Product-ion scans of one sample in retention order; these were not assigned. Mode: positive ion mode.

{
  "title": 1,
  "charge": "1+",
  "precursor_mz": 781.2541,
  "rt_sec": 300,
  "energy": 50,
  "peaks": [[616.175, 100], [557.163, 94], [498.150, 69], [497.141, 49], [483.127, 15], [482.120, 5], [174.841, 4]]
}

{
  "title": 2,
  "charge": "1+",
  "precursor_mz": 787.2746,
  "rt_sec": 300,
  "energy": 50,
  "peaks": [[498.151, 100], [616.177, 95], [557.160, 84], [497.141, 38], [339.962, 14], [275.275, 11]]
}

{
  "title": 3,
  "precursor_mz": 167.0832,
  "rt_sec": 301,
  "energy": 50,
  "peaks": [[121.084, 100], [104.057, 12], [120.081, 12], [94.074, 2], [108.053, 2], [132.053, 2], [103.055, 2], [80.058, 2]]
}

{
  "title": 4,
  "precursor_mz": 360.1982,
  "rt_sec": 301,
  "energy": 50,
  "peaks": [[91.054, 100], [231.397, 59], [58.065, 59], [160.360, 49], [68.793, 46], [189.538, 46], [60.428, 46]]
}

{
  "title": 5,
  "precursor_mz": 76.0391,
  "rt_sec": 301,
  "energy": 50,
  "peaks": [[76.039, 100], [61.771, 37]]
}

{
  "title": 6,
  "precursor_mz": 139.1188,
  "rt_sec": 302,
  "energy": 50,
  "peaks": [[92.110, 100], [47.053, 13], [139.119, 6], [46.064, 4], [44.049, 1]]
}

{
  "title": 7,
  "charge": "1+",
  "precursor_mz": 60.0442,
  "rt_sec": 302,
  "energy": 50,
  "peaks": [[60.044, 100], [43.018, 36], [42.034, 1]]
}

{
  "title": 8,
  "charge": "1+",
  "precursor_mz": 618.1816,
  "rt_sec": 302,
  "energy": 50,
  "peaks": [[501.138, 100], [560.160, 45], [486.122, 19], [500.142, 19], [607.455, 14], [539.435, 13], [362.875, 13], [134.872, 12], [181.203, 12]]
}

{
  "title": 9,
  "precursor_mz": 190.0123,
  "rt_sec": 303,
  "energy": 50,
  "peaks": [[50.303, 100]]
}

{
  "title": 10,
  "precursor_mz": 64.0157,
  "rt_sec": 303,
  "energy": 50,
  "peaks": [[57.586, 100], [42.842, 82]]
}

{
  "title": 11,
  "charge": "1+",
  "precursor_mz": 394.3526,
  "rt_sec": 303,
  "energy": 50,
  "peaks": [[94.176, 100], [129.830, 92], [52.514, 84], [71.102, 80], [104.500, 80], [100.992, 77]]
}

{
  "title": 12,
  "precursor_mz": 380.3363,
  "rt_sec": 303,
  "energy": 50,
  "peaks": [[312.917, 100], [54.266, 94], [86.113, 90]]
}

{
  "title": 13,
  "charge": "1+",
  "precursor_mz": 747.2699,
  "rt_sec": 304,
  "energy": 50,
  "peaks": [[616.175, 100], [557.164, 63], [498.149, 55], [497.142, 41], [483.125, 11], [235.275, 3]]
}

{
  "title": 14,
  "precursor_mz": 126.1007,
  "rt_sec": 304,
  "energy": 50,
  "peaks": [[126.101, 100], [109.074, 30], [99.090, 5], [69.774, 3]]
}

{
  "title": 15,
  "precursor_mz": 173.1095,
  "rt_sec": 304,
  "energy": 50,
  "peaks": [[127.104, 100], [126.101, 46], [61.477, 31], [77.133, 30], [98.598, 25], [44.154, 24]]
}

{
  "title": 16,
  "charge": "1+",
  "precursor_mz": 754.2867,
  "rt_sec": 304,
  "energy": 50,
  "peaks": [[616.179, 100], [498.150, 75], [557.167, 58], [483.126, 41], [486.361, 25], [102.931, 23]]
}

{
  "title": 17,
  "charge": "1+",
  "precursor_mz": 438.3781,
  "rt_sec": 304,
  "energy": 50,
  "peaks": [[176.872, 100], [375.096, 90], [85.737, 90], [71.529, 88], [89.060, 84]]
}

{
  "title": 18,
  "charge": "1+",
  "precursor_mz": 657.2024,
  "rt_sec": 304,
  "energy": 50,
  "peaks": [[634.940, 100], [273.234, 96], [616.180, 88], [164.639, 84], [71.845, 84], [111.333, 84], [74.518, 82]]
}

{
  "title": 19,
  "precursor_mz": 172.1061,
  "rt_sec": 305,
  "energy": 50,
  "peaks": [[126.101, 100], [109.074, 9], [172.106, 3], [137.069, 3], [113.070, 2], [99.090, 2], [67.054, 2], [109.101, 1]]
}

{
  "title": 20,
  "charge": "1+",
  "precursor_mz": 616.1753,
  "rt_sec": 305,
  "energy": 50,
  "peaks": [[616.176, 100], [498.150, 79], [557.163, 73], [497.142, 50], [483.126, 13], [482.118, 9], [468.101, 5], [496.134, 4], [467.095, 3], [481.110, 3], [484.133, 2], [469.110, 2], [470.122, 1], [471.123, 1], [543.148, 1], [456.099, 1], [497.045, 1]]
}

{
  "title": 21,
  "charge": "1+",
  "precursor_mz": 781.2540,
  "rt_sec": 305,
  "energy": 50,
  "peaks": [[616.175, 100], [557.163, 90], [498.150, 44], [497.143, 30], [167.797, 12], [353.399, 12], [354.823, 11], [174.221, 11], [124.915, 11]]
}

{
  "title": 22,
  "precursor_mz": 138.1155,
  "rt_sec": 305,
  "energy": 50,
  "peaks": [[91.107, 100], [92.110, 37], [47.053, 15], [45.055, 6]]
}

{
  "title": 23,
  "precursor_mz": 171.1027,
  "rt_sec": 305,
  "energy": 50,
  "peaks": [[125.097, 100], [46.065, 81], [72.045, 74], [89.071, 39], [55.054, 29]]
}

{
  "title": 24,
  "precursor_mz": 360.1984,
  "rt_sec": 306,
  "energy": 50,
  "peaks": [[91.054, 100], [84.045, 66], [101.088, 39], [146.068, 38], [75.009, 37]]
}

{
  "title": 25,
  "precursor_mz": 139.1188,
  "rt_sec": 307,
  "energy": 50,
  "peaks": [[92.110, 100], [47.053, 12], [139.119, 5], [46.064, 4], [44.049, 2]]
}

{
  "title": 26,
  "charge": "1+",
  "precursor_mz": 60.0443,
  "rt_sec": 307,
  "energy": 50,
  "peaks": [[60.044, 100], [43.018, 37], [42.034, 1]]
}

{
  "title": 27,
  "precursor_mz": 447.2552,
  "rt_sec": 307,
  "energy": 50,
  "peaks": [[102.377, 100], [385.511, 78]]
}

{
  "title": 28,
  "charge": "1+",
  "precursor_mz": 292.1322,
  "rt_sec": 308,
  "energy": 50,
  "peaks": [[60.081, 100], [132.094, 26], [224.299, 25], [258.438, 24]]
}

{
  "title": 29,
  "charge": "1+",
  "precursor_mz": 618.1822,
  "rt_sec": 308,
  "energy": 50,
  "peaks": [[501.142, 100], [560.159, 50], [500.135, 25], [440.104, 16], [70.974, 14], [246.164, 14], [89.917, 14], [156.161, 13]]
}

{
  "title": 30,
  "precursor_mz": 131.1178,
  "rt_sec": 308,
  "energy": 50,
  "peaks": [[86.096, 100], [131.118, 16], [44.049, 14], [43.054, 4]]
}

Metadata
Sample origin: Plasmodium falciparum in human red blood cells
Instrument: Thermo Orbitrap Exploris 240
Sample: health: infected; strain: PfD7-GFP; dose: 41 µM; time: 8 h; material: red blood cells; chromatography: HILIC; Atlantis Premier BEH Z-HILIC (100 x 2.1mm, 1.7um)
Study: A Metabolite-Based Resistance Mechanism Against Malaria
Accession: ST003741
